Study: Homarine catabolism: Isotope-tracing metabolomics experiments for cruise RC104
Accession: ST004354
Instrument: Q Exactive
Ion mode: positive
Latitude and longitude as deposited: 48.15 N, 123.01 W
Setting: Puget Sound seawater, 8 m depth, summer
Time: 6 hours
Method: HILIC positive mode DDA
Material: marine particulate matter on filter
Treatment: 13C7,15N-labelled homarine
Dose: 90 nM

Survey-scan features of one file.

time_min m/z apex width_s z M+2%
15.16 242.9771 8.1e3 35 - -
15.18 320.9734 1.7e4 16 - -
15.18 303.9027 1.6e4 257 - -
15.18 226.9768 1.5e4 31 - -
15.18 442.8839 1.1e4 43 - -
15.18 401.9199 9.4e3 23 - -
15.18 376.8710 8.2e3 21 - -
15.18 417.8973 7.4e3 24 - -
15.18 248.0550 7.3e3 45 - -
15.21 217.9405 1.1e4 31 - -
15.21 380.9223 8.5e3 29 - -
15.21 268.9927 7.8e3 16 - -
15.21 399.8961 6.7e3 9 - -
15.23 299.9811 4.1e4 41 1 -
15.23 400.8857 6.7e3 16 - -
15.26 258.9546 3.0e4 47 - -
15.26 282.9696 2.3e4 58 - -
15.26 274.9321 2.1e4 43 - -
15.26 195.0251 1.2e4 18 - -
15.26 314.9248 7.6e3 33 - -
15.26 139.9879 6.6e3 8 - -
15.28 82.0144 6.7e4 34 - -
15.28 257.9205 2.7e4 58 - -
15.28 319.8794 1.1e4 16 - -
15.28 153.0902 1.1e4 70 - -
15.28 241.9430 9.0e3 53 - -
15.28 359.8592 8.0e3 20 - -
15.30 284.0036 1.7e4 30 - -
15.30 357.9716 9.8e3 40 - -
15.30 240.9531 8.2e3 38 - -
15.30 332.9226 6.9e3 21 - -
15.30 258.9672 6.7e3 8 - -
15.32 239.9226 2.9e4 43 - -
15.32 364.9449 1.8e4 34 - -
15.32 340.9039 1.5e4 58 - -
15.32 281.9355 1.4e4 41 - -
15.32 88.0876 7.7e3 126 - -
15.34 240.9566 6.9e4 40 - -
15.34 95.0496 5.6e4 10 - -
15.34 348.9672 2.1e4 41 - -
15.34 273.8981 1.0e4 47 - -
15.34 198.8961 7.7e3 47 - -
15.37 298.9471 3.9e4 51 1 15
15.37 223.9451 3.3e4 54 - -
15.37 164.9206 2.0e4 53 - -
15.37 142.0481 6.8e3 20 - -
15.39 222.9110 1.3e4 63 - -
15.39 180.1091 1.1e4 58 - -
15.39 324.2169 8.2e3 37 - -
15.39 284.9670 7.8e3 30 - -
15.39 144.0519 7.1e3 24 - -
15.42 315.9587 2.1e4 38 - -
15.42 147.0078 8.6e3 53 - -
15.46 117.0661 7.0e3 38 - -
15.49 396.3948 1.1e4 85 - -
15.51 117.1137 1.3e4 76 - -
15.51 112.0873 6.6e3 42 - -
15.54 238.8885 9.7e3 58 - -
15.54 184.0374 9.3e3 152 - -
15.54 281.9832 8.8e3 41 - -
15.54 305.9359 6.8e3 16 - -
15.56 297.9131 1.2e4 27 - -
15.56 398.8944 7.3e3 33 - -
15.56 73.0780 7.2e3 24 - -
15.61 256.8865 1.2e4 64 - -
15.61 128.0708 6.9e3 23 - -
15.63 308.0910 2.4e4 20 - -
15.63 203.1504 1.7e4 27 - -
15.66 95.0496 5.9e4 19 - -
15.66 323.8923 8.9e3 27 - -
15.68 272.1427 1.4e4 102 - -
15.70 339.8699 9.9e3 44 - -
15.70 122.9699 8.1e3 27 - -
15.73 123.0490 1.7e4 96 - -
15.73 149.0598 6.7e3 21 - -
15.80 95.0496 6.0e4 16 - -
15.80 214.1095 1.3e4 60 - -
15.80 139.0283 1.2e4 72 - -
15.80 74.1011 8.4e3 57 - -
15.80 83.0658 8.2e3 66 - -
15.80 72.0854 7.8e3 72 - -
15.80 141.0221 7.6e3 85 - -
15.80 167.0128 6.9e3 14 - -
15.82 94.5463 3.7e4 61 - -
15.82 162.9845 7.6e3 91 - -
15.84 158.9861 9.0e3 33 - -
15.89 184.0568 7.3e3 94 - -
15.89 88.0893 6.6e3 11 - -
15.94 123.0318 1.1e4 69 - -
16.01 95.0496 5.5e4 6 - -
16.01 389.9056 8.5e3 33 - -
16.04 214.0697 1.1e4 23 - -
16.04 229.1991 8.5e3 55 - -
16.04 74.0930 7.7e3 67 - -
16.04 72.0776 7.4e3 70 - -
16.04 83.0562 7.2e3 24 - -
16.06 139.0075 9.6e3 67 - -
16.06 198.1278 7.3e3 78 - -
16.08 212.9860 6.0e4 382 - -
16.11 199.0061 3.7e4 305 - -
16.13 117.1025 8.2e3 64 - -
16.16 390.9395 9.7e3 61 - -
16.16 512.8950 8.1e3 127 - -
16.16 88.0221 6.9e3 10 - -
16.18 221.0233 2.3e4 458 - -
16.18 99.0921 7.8e3 19 - -
16.18 302.8688 6.7e3 20 - -
16.21 95.0496 6.0e4 22 - -
16.21 232.9837 1.9e4 119 - -
16.21 73.0780 7.3e3 20 - -
16.21 90.0555 6.9e3 16 - -
16.23 222.9171 6.9e3 34 - -
16.23 286.9854 6.8e3 16 - -
16.28 143.0551 9.1e3 242 - -
16.28 226.0214 7.3e3 60 - -
16.30 453.8443 7.5e3 11 - -
16.30 236.9533 7.3e3 9 - -
16.32 94.5462 3.3e4 36 - -
16.32 375.1161 9.5e3 87 - -
16.32 227.0182 8.2e3 226 - -
16.32 95.5460 7.6e3 16 - -
16.35 304.9369 6.3e4 505 - -
16.35 165.0640 1.7e4 50 - -
16.35 207.0728 7.5e3 51 - -
16.35 109.1015 7.1e3 62 - -
16.35 188.9416 6.8e3 26 - -
16.39 219.9894 2.8e4 84 - -
16.39 214.0696 9.9e3 15 - -
16.39 285.2000 7.0e3 43 - -
16.39 219.9828 6.7e3 19 - -
16.42 346.9499 1.4e4 169 - -
16.42 89.0603 7.3e3 15 - -
16.44 304.9872 7.1e3 24 - -
16.46 226.1802 7.1e3 83 - -
16.49 368.9578 8.4e3 55 - -
16.49 412.9475 8.3e3 129 - -
16.49 311.9661 8.2e3 23 - -
16.51 122.9700 1.1e4 80 - -
16.51 200.0422 8.9e3 118 - -
16.51 101.0350 6.9e3 76 - -
16.54 249.9580 6.9e3 39 - -
16.56 95.0496 6.7e4 13 - -
16.56 233.9805 1.6e4 202 - -
16.56 76.0764 6.9e3 43 - -
16.56 277.9237 6.8e3 11 - -
16.58 189.1598 2.7e4 27 - -
16.58 101.0795 7.9e3 107 - -
16.61 194.9404 9.4e3 156 - -
16.63 94.5466 2.9e4 17 - -
16.63 283.9540 1.7e4 264 - -
16.63 165.0639 1.3e4 16 - -
16.63 125.0198 8.9e3 212 - -
16.65 162.9844 7.8e3 19 - -
16.68 115.0869 2.2e4 30 - -
16.68 99.9710 9.6e3 127 - -
16.70 134.1006 1.0e4 21 - -
16.70 177.0870 9.9e3 23 - -
16.70 114.0552 7.5e3 41 - -
16.73 89.0603 8.1e3 11 - -
16.73 179.0638 7.7e3 38 - -
16.75 196.9753 1.4e4 146 - -
16.75 138.1026 1.2e4 143 - -
16.75 207.0729 7.7e3 24 - -
16.77 94.5461 3.1e4 34 - -
16.77 196.0932 1.3e4 25 - -
16.77 298.1257 7.7e3 24 - -
16.77 392.2875 7.4e3 43 - -
16.82 159.1128 2.9e4 27 - -
16.82 142.0863 1.1e4 31 - -
16.82 222.9171 8.7e3 79 - -
16.82 138.0550 6.7e3 10 - -
16.84 117.0661 8.1e3 52 - -
16.84 409.8805 8.1e3 221 - -
16.84 195.0591 7.2e3 23 - -
16.87 241.0189 8.9e3 119 - -
16.87 136.9462 7.6e3 61 - -
16.89 109.1015 7.1e3 100 - -
16.91 156.0768 3.3e4 165 - -
16.91 182.0925 1.2e4 120 - -
16.91 228.2322 9.9e3 117 - -
16.91 268.1543 7.1e3 16 - -
16.93 199.1887 7.0e3 20 - -
16.93 244.1908 6.6e3 13 - -
16.96 245.9275 1.1e4 179 - -
16.98 254.9656 9.2e3 177 - -
16.98 434.9295 8.0e3 107 - -
17.01 362.9274 1.9e4 253 - -
17.01 166.0498 7.0e3 16 - -
17.03 305.9358 9.3e3 177 - -
17.08 99.0921 7.7e3 34 - -
17.11 198.0093 3.1e4 124 - -
17.11 156.9827 2.0e4 330 - -
17.11 160.0229 1.2e4 24 - -
17.11 259.0206 9.4e3 24 - -
17.11 188.9416 7.9e3 46 - -
17.11 187.1265 7.1e3 13 - -
17.11 149.1173 6.6e3 7 - -
17.13 218.9842 9.6e3 121 - -
17.15 88.0890 7.1e3 25 - -
17.15 142.9963 6.7e3 27 - -
17.17 222.0240 8.1e3 45 - -
17.17 337.8784 7.8e3 72 - -
17.17 140.0168 7.8e3 79 - -
17.20 165.0640 1.6e4 73 - -
17.20 238.9881 1.0e4 201 - -
17.20 150.0268 7.6e3 54 - -
17.20 249.9581 6.6e3 46 - -
17.22 94.5462 2.8e4 42 - -
17.22 229.9499 1.8e4 107 - -
17.22 327.9178 9.1e3 171 - -
17.22 277.9237 8.2e3 90 - -
17.22 221.9204 7.2e3 44 - -
17.25 258.9548 7.8e3 7 - -
17.25 345.9417 7.3e3 120 - -
17.25 453.8444 7.1e3 34 - -
17.31 122.9700 1.1e4 119 - -
17.34 157.9794 2.2e4 209 - -
17.34 326.8838 8.0e3 87 - -
17.36 98.9846 1.0e4 77 - -
17.36 252.9308 8.1e3 102 - -
17.36 223.0209 7.8e3 65 - -
17.38 94.5470 3.3e4 21 - -
17.38 237.0009 2.6e4 270 - -
17.38 165.0304 7.6e3 22 - -
17.38 178.0142 7.1e3 15 - -
17.41 181.1628 7.7e3 56 - -
17.41 184.0568 6.6e3 47 - -
17.43 211.9519 1.9e4 321 - -
17.46 384.4028 1.1e4 346 - -
17.46 257.9205 6.6e3 11 - -
17.50 263.9437 7.3e3 10 - -
17.50 255.9416 6.7e3 22 - -
17.52 117.0661 7.7e3 69 - -
17.52 117.1389 7.1e3 86 - -
17.55 220.1332 1.7e4 523 - -
17.55 101.0795 7.3e3 127 - -
17.55 361.8933 7.0e3 41 - -
17.57 123.0489 7.6e3 7 - -
17.60 158.9861 7.0e3 77 - -
17.62 156.9454 7.3e3 22 - -
17.62 161.1285 6.7e3 20 - -
17.64 345.9158 1.5e4 191 - -
17.64 211.1077 8.1e3 112 - -
17.67 383.3995 4.1e4 337 - -
17.67 255.9624 1.2e4 131 - -
17.69 253.9648 3.2e4 494 - -
17.76 175.1230 7.9e3 10 - -
17.76 88.0883 6.6e3 19 - -
17.78 140.0669 8.3e3 12 - -
17.80 223.0502 9.9e3 124 - -
17.80 199.1693 8.6e3 84 - -
17.80 147.0078 7.8e3 107 - -
17.80 151.0965 6.7e3 24 - -
17.83 197.9720 1.5e4 434 - -
17.83 358.2011 1.2e4 97 - -
17.83 105.0743 9.3e3 177 - -
17.83 207.0728 8.4e3 43 - -
17.85 203.0066 1.0e4 213 - -
17.85 184.0374 9.4e3 62 - -
17.85 273.9640 7.0e3 70 - -
17.87 94.5463 3.2e4 31 - -
17.87 142.0480 7.4e3 83 - -
17.87 241.9617 7.1e3 14 - -
17.87 512.8949 6.9e3 53 - -
17.90 82.0144 6.5e4 6 - -
17.90 146.0811 7.8e3 10 - -
17.90 236.9532 7.6e3 102 - -
17.90 220.9900 7.0e3 51 - -
17.92 255.9417 7.6e3 21 - -
17.92 252.1440 7.1e3 17 - -
17.92 453.8444 7.0e3 35 - -
17.97 170.0270 8.2e3 188 - -
17.99 389.9056 8.8e3 127 - -
17.99 163.0753 8.7e3 309 - -
17.99 239.9225 7.4e3 22 - -
17.99 297.9600 6.8e3 13 - -
18.01 170.0683 2.6e4 17 - -
18.01 341.9380 9.6e3 153 - -
18.01 154.0049 6.6e3 19 - -
18.04 129.1024 7.5e3 35 - -
18.04 288.9242 7.2e3 21 - -
18.04 226.0215 7.2e3 73 - -
18.06 188.9416 7.2e3 55 - -
18.08 256.9757 1.8e4 137 - -
18.08 327.9437 1.4e4 50 - -
18.08 187.1078 1.0e4 89 - -
18.08 223.0209 7.1e3 29 - -
18.08 178.1226 6.8e3 36 - -
18.10 181.1628 7.8e3 73 - -
18.10 81.5212 7.8e3 17 - -
18.13 221.9867 7.5e3 33 - -
18.13 90.0555 7.3e3 65 - -
18.15 289.9583 6.6e3 59 - -
18.18 109.0764 9.3e3 120 - -
18.18 281.9707 7.9e3 60 - -
18.20 73.0403 8.0e3 193 - -
18.23 136.9709 1.1e4 370 - -
18.23 297.9601 8.8e3 14 - -
18.23 150.0267 7.7e3 55 - -
18.23 88.0887 7.3e3 45 - -
18.23 162.1277 7.2e3 134 - -
18.25 450.9070 1.0e4 229 - -
18.25 436.3420 9.1e3 160 - -
18.25 311.9661 8.5e3 119 - -
18.25 319.9365 7.5e3 42 - -
18.27 112.0873 7.3e3 34 - -
18.30 412.9473 7.1e3 65 - -
18.32 215.1455 1.2e4 16 - -
18.32 101.0350 8.0e3 65 - -
18.32 288.9242 7.8e3 17 - -
18.32 207.0728 7.0e3 27 - -
18.32 102.0666 6.9e3 21 - -
18.35 263.9104 1.1e4 223 - -
18.35 285.2001 7.8e3 53 - -
18.37 434.9295 8.9e3 90 - -
18.37 200.0422 8.2e3 93 - -
18.39 94.5471 2.1e4 29 - -
18.39 247.1652 1.2e4 63 - -
18.39 81.5212 6.9e3 10 - -
18.44 252.9308 7.2e3 24 - -
18.44 221.9204 6.8e3 24 - -
18.46 88.0891 7.8e3 31 - -
18.48 222.9171 8.8e3 38 - -
18.54 129.1024 9.2e3 38 - -
18.56 165.0640 1.4e4 43 - -
18.58 361.8933 7.5e3 33 - -
18.60 94.5461 3.1e4 55 - -
18.63 128.0708 1.7e4 28 - -
18.63 75.0941 7.1e3 75 - -
18.65 147.1128 7.0e4 30 - -
18.65 392.2874 8.8e3 135 - -
18.65 98.9846 7.8e3 48 - -
18.68 82.0144 6.8e4 5 - -
18.70 152.1282 8.1e3 48 - -
18.72 130.0864 4.7e4 38 - -
18.72 84.0814 3.6e4 37 - -
18.72 173.1285 9.4e3 35 - -
18.72 249.9579 7.4e3 20 - -
18.72 277.9237 7.0e3 74 - -
18.74 313.1433 1.3e4 457 - -
18.76 99.0921 1.1e4 71 - -
18.76 76.0764 6.8e3 10 - -
18.79 228.2322 8.5e3 93 - -
18.84 252.1441 7.7e3 24 - -
18.86 326.8838 6.6e3 62 - -
18.91 243.2067 8.2e3 48 - -
18.91 150.0268 7.5e3 17 - -
18.95 73.0782 8.6e3 18 - -
18.98 94.5465 3.1e4 32 - -
18.98 229.1991 8.8e3 112 - -
18.98 453.8443 7.2e3 20 - -
18.98 255.9417 7.1e3 41 - -
19.00 187.9449 7.6e3 76 - -
19.00 89.0603 7.3e3 21 - -
19.02 99.9710 8.6e3 142 - -
19.02 233.9716 8.5e3 9 - -
19.05 148.9435 6.8e3 66 - -
19.07 324.2168 1.1e4 181 - -
19.07 240.0222 9.0e3 13 - -
19.07 90.0555 7.3e3 21 - -
19.07 311.9661 7.1e3 26 - -
19.07 241.0188 7.0e3 73 - -
19.09 154.0444 4.4e4 683 - -
19.09 302.8688 1.0e4 197 - -
19.09 434.9295 8.1e3 59 - -
19.09 87.0559 6.8e3 34 - -
19.12 327.9178 8.8e3 41 - -
19.12 361.8933 7.1e3 69 - -
19.17 184.0374 6.6e3 17 - -
19.19 319.9365 6.6e3 10 - -
19.21 117.1389 7.1e3 43 - -
19.24 318.9025 8.7e3 11 - -
19.24 167.0128 7.6e3 29 - -
19.26 94.5461 3.0e4 15 - -
19.26 276.8860 7.0e3 32 - -
19.28 81.5211 9.5e3 27 - -
19.28 121.0190 7.5e3 36 - -
19.28 156.9454 7.2e3 19 - -
19.30 221.9204 7.3e3 35 - -
19.33 122.9700 1.1e4 18 - -
19.33 172.1525 9.8e3 12 - -
19.33 227.0181 7.2e3 59 - -
19.35 95.0189 8.0e3 26 - -
19.37 125.0711 1.7e4 222 - -
19.39 117.1025 8.4e3 36 - -
19.39 249.9807 8.2e3 21 - -
19.42 94.5464 2.9e4 19 - -
19.42 215.1456 1.5e4 19 - -
19.42 136.9463 7.4e3 149 - -
19.42 378.9548 7.1e3 15 - -
19.42 147.0078 7.0e3 37 - -
19.44 238.9881 8.3e3 154 - -
19.44 184.0374 8.1e3 113 - -
19.44 252.9308 7.4e3 35 - -
19.44 289.9582 7.3e3 11 - -
19.44 142.0481 7.1e3 10 - -
19.44 213.2828 6.8e3 36 - -
19.47 82.0144 6.8e4 7 - -
19.47 254.9194 7.5e3 63 - -
19.47 226.1589 7.0e3 20 - -
